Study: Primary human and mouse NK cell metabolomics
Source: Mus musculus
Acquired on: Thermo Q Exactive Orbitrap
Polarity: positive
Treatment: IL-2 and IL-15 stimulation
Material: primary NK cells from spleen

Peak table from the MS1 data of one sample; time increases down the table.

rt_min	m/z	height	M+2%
10.23	161.128	3.4e3	-
10.23	270.148	3.2e3	-
10.23	324.216	3.1e3	-
10.23	225.148	3.0e3	-
10.23	86.097	2.9e3	-
10.23	578.273	2.5e3	-
10.23	80.021	2.4e3	-
10.23	225.112	2.3e3	-
10.23	99.092	2.1e3	-
10.23	78.956	2.0e3	-
10.27	223.144	2.8e3	-
10.27	170.081	2.7e3	-
10.27	163.075	2.4e3	-
10.27	185.092	2.3e3	-
10.27	193.143	2.2e3	-
10.27	121.089	2.2e3	-
10.31	242.642	4.7e3	-
10.31	181.097	2.5e3	-
10.31	183.113	2.0e3	-
10.31	160.133	1.6e3	-
10.35	203.150	4.2e3	-
10.35	109.076	3.3e3	-
10.35	212.149	3.3e3	-
10.35	209.165	2.7e3	-
10.40	384.221	2.8e3	-
10.40	310.185	2.6e3	-
10.40	229.155	2.4e3	-
10.44	331.002	2.7e3	-
10.48	271.190	3.3e3	-
10.48	166.123	3.3e3	-
10.48	227.175	2.6e3	-
10.48	122.092	2.3e3	-
10.48	88.040	2.1e3	-
10.48	213.131	2.0e3	-
10.48	183.098	2.0e3	-
10.52	165.127	3.0e3	-
10.52	328.202	2.9e3	-
10.52	223.133	2.7e3	-
10.52	74.095	2.5e3	-
10.55	267.159	2.1e3	-
10.55	274.237	1.8e3	-
10.59	584.089	4.6e3	-
10.59	342.217	3.3e3	-
10.59	162.112	3.3e3	-
10.59	308.170	2.7e3	-
10.59	163.087	2.2e3	-
10.59	174.149	2.2e3	-
10.63	164.128	1.1e4	-
10.63	168.150	2.6e3	-
10.63	211.096	2.5e3	-
10.67	186.016	5.0e3	-
10.67	165.071	3.3e3	-
10.67	179.118	2.4e3	-
10.67	110.060	2.4e3	-
10.67	79.030	1.7e3	-
10.72	86.061	3.3e3	-
10.72	149.096	2.6e3	-
10.72	133.101	2.1e3	-
10.72	271.154	2.1e3	-
10.76	208.133	2.9e3	-
10.76	161.092	2.7e3	-
10.76	150.076	2.6e3	-
10.76	286.165	2.4e3	-
10.79	146.165	2.2e3	-
10.79	177.149	2.1e3	-
10.83	201.160	8.7e3	-
10.83	74.099	6.2e3	-
10.83	302.196	2.6e3	-
10.83	225.185	2.2e3	-
10.83	212.033	2.1e3	-
10.83	116.144	1.9e3	-
10.83	260.186	1.8e3	-
10.83	134.081	1.7e3	-
10.87	422.035	3.3e3	-
10.87	134.096	3.0e3	-
10.87	153.102	2.7e3	-
10.87	177.127	2.4e3	-
10.87	187.133	2.2e3	-
10.87	344.206	2.2e3	-
10.87	163.075	2.2e3	-
10.87	241.180	2.2e3	-
10.91	250.024	3.4e3	-
10.91	143.049	3.1e3	-
10.91	210.149	2.8e3	-
10.91	140.082	2.4e3	-
10.95	86.097	3.7e3	-
10.95	131.082	2.9e3	-
10.95	353.207	2.6e3	-
10.95	189.149	2.3e3	-
10.95	269.247	2.1e3	-
10.99	292.211	2.6e3	-
10.99	106.972	2.3e3	-
11.03	140.143	3.7e3	-
11.03	155.082	2.8e3	-
11.03	82.014	2.8e3	-
11.03	284.149	2.7e3	-
11.03	240.159	2.4e3	-
11.03	258.206	2.1e3	-
11.03	338.217	2.0e3	-
11.03	221.074	2.0e3	-
11.08	284.196	3.0e3	-
11.08	324.216	2.6e3	-
11.08	80.021	2.5e3	-
11.08	301.164	2.5e3	-
11.08	135.117	2.1e3	-
11.11	508.003	7.2e3	-
11.11	272.258	3.0e3	-
11.11	288.144	2.6e3	-
11.11	157.122	2.3e3	-
11.11	228.196	2.3e3	-
11.11	369.249	2.1e3	-
11.16	340.080	3.6e3	-
11.16	189.160	3.4e3	-
11.16	260.185	2.6e3	-
11.16	165.127	2.6e3	-
11.16	244.190	2.5e3	-
11.16	168.113	2.5e3	-
11.16	274.057	2.5e3	-
11.16	127.112	2.2e3	-
11.16	231.123	1.6e3	-
11.20	226.107	4.0e3	-
11.20	308.170	2.9e3	-
11.20	251.128	2.9e3	-
11.20	331.174	2.8e3	-
11.20	270.148	2.5e3	-
11.20	525.028	2.5e3	-
11.20	103.123	2.1e3	-
11.24	89.108	3.5e3	-
11.24	197.128	2.8e3	-
11.24	213.185	2.5e3	-
11.28	212.081	5.3e3	-
11.28	209.129	2.7e3	-
11.28	122.101	2.2e3	-
11.28	179.154	2.2e3	-
11.28	168.150	1.9e3	-
11.32	570.998	2.6e3	-
11.32	110.060	2.6e3	-
11.32	135.080	2.5e3	-
11.32	141.113	2.2e3	-
11.32	353.206	1.9e3	-
11.35	613.158	3.4e3	-
11.35	132.066	3.3e3	-
11.35	177.102	3.0e3	-
11.35	260.222	2.1e3	-
11.40	160.076	4.6e3	-
11.40	223.144	3.2e3	-
11.40	183.078	2.7e3	-
11.40	142.098	2.6e3	-
11.40	183.098	2.5e3	-
11.40	243.159	2.2e3	-
11.40	225.112	2.1e3	-
11.44	108.081	1.9e3	-
11.48	185.165	2.1e3	-
11.52	209.165	2.8e3	-
11.52	150.121	2.6e3	-
11.52	316.212	2.2e3	-
11.56	133.097	1.0e4	-
11.56	210.149	3.7e3	-
11.56	208.133	2.4e3	-
11.56	328.201	2.3e3	-
11.60	161.128	3.9e3	-
11.60	177.087	2.8e3	-
11.60	255.122	2.5e3	-
11.60	264.144	2.2e3	-
11.60	211.169	1.8e3	-
11.64	615.260	2.2e3	-
11.64	151.075	2.1e3	-
11.68	225.123	2.5e3	-
11.68	122.092	2.5e3	-
11.68	170.081	2.4e3	-
11.68	165.021	2.2e3	-
11.72	183.965	3.5e3	-
11.72	244.023	3.0e3	-
11.72	137.983	2.4e3	-
11.72	348.238	2.4e3	-
11.72	236.149	2.1e3	-
11.76	151.148	3.8e3	-
11.76	240.123	3.1e3	-
11.76	123.092	3.0e3	-
11.76	240.159	2.5e3	-
11.76	184.073	2.3e3	-
11.76	245.113	2.3e3	-
11.76	140.082	2.3e3	-
11.76	204.159	2.2e3	-
11.76	161.096	2.2e3	-
11.80	133.028	3.4e3	-
11.84	295.190	2.5e3	-
11.84	153.127	2.3e3	-
11.84	326.196	2.2e3	-
11.84	376.232	1.9e3	-
11.88	124.041	8.7e3	-
11.88	244.202	3.3e3	-
11.88	229.154	2.7e3	-
11.88	251.128	2.6e3	-
11.88	255.195	2.6e3	-
11.88	158.096	2.4e3	-
11.88	231.123	2.2e3	-
11.88	209.158	2.0e3	-
11.88	213.131	2.0e3	-
11.88	135.080	1.9e3	-
